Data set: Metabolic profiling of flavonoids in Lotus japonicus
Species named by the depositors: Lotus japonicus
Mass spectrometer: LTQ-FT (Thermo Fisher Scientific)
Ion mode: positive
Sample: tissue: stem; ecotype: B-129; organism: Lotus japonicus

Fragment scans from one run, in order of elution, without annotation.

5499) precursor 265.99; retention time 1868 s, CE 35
249.04:100

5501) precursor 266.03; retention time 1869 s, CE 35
249.12:100

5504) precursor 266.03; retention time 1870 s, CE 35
249.17:100

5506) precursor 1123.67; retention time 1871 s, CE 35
994.57:7
995.60:5
1037.61:4
1065.60:100
1066.62:67
1067.71:17
1095.67:4
1105.68:24
1106.65:16
1107.80:5

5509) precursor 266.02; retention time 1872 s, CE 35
249.02:100

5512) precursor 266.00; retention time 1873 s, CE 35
249.07:100

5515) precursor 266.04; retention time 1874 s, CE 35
249.14:100

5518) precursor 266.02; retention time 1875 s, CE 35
249.05:100

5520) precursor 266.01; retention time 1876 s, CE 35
249.02:100

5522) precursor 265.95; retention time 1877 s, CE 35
249.04:100

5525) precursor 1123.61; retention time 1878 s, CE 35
994.65:7
995.63:5
1037.59:3
1065.66:100
1066.62:62
1067.73:18
1095.64:3
1105.72:21
1106.65:14
1107.70:6

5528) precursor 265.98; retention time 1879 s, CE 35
249.01:100

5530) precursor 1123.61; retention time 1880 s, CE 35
994.52:6
995.63:4
1037.75:5
1065.60:100
1066.65:61
1067.71:18
1095.62:4
1105.64:26
1106.62:17
1107.80:6

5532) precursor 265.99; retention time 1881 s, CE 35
248.98:100

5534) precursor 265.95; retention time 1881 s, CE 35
249.13:100

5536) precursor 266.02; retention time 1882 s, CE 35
249.03:100

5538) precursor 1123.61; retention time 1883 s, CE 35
994.58:8
995.58:5
1037.54:5
1038.57:4
1065.58:100
1066.61:69
1067.65:14
1095.62:4
1105.62:21
1106.68:18

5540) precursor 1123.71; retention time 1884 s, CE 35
994.55:6
995.55:3
1037.65:3
1065.58:100
1066.62:59
1067.62:20
1095.54:3
1105.64:22
1106.66:16
1107.83:5

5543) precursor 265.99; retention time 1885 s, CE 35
249.07:100

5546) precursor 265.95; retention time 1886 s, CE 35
249.05:100

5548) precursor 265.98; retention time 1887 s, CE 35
249.07:100

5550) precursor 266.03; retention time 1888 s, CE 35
249.11:100

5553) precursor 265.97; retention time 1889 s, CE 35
249.03:100

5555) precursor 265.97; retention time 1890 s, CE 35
249.08:100

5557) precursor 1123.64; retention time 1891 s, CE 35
994.67:7
995.59:6
1037.61:4
1065.63:100
1066.62:64
1067.70:18
1095.66:3
1105.65:23
1106.65:16
1107.72:4

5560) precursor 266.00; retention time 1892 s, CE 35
249.03:100

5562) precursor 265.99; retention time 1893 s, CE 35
249.00:100

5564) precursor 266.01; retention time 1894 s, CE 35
249.12:100

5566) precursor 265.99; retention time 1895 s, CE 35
249.07:100

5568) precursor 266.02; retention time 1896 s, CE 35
249.05:100

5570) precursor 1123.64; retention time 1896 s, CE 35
994.48:9
995.68:3
1037.66:4
1065.58:100
1066.64:60
1067.58:19
1095.66:4
1105.61:25
1106.70:16
1107.71:6

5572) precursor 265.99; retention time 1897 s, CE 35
249.12:100

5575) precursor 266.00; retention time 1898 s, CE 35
249.02:100

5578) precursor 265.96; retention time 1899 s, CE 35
249.05:100

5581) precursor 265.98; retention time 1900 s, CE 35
249.00:100

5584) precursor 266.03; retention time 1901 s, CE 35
249.06:100

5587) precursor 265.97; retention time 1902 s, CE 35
249.06:100

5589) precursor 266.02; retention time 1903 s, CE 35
249.07:100

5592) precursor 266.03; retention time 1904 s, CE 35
249.06:100

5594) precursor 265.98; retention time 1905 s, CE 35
249.03:100

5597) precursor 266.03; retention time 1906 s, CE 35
249.16:100

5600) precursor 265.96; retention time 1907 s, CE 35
249.01:100

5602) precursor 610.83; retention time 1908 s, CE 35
195.14:2
303.22:33
365.30:2
368.29:2
397.23:17
398.24:4
448.41:26
449.08:100
464.98:7
577.40:4

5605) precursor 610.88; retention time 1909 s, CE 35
303.11:24
397.25:10
448.92:100
449.89:2
464.96:4

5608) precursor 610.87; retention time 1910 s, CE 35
303.17:30
397.23:7
448.39:11
449.05:100
465.03:3

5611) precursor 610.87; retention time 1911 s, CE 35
303.13:28
397.27:6
448.96:100
465.06:3

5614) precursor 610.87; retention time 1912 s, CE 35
303.12:28
397.27:7
448.98:100
465.11:3

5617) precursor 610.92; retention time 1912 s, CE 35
303.20:26
397.26:7
448.98:100
450.12:2
577.35:2

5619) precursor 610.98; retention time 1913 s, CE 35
303.10:24
397.23:7
448.96:100
450.09:5
464.95:2
577.39:2

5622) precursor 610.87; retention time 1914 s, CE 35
303.11:30
397.23:8
398.21:2
448.37:16
449.05:100
464.98:3
577.25:2

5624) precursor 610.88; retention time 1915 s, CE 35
303.12:24
397.23:10
398.34:2
448.93:100

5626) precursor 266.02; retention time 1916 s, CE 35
249.03:100

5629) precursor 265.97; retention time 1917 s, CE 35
249.17:100

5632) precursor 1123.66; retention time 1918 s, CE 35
994.56:6
995.61:4
1037.69:4
1065.63:100
1066.64:58
1067.63:20
1095.58:3
1105.61:23
1106.64:14
1107.78:5

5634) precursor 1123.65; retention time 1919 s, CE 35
994.62:7
995.57:4
1037.68:4
1065.61:100
1066.66:60
1067.64:21
1095.69:3
1105.64:23
1106.65:16
1107.65:6

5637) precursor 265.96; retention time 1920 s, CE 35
249.15:100

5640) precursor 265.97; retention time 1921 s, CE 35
248.99:100

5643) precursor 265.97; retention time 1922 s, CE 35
249.03:100

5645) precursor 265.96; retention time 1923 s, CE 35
249.04:100

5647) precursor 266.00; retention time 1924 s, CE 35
249.10:100
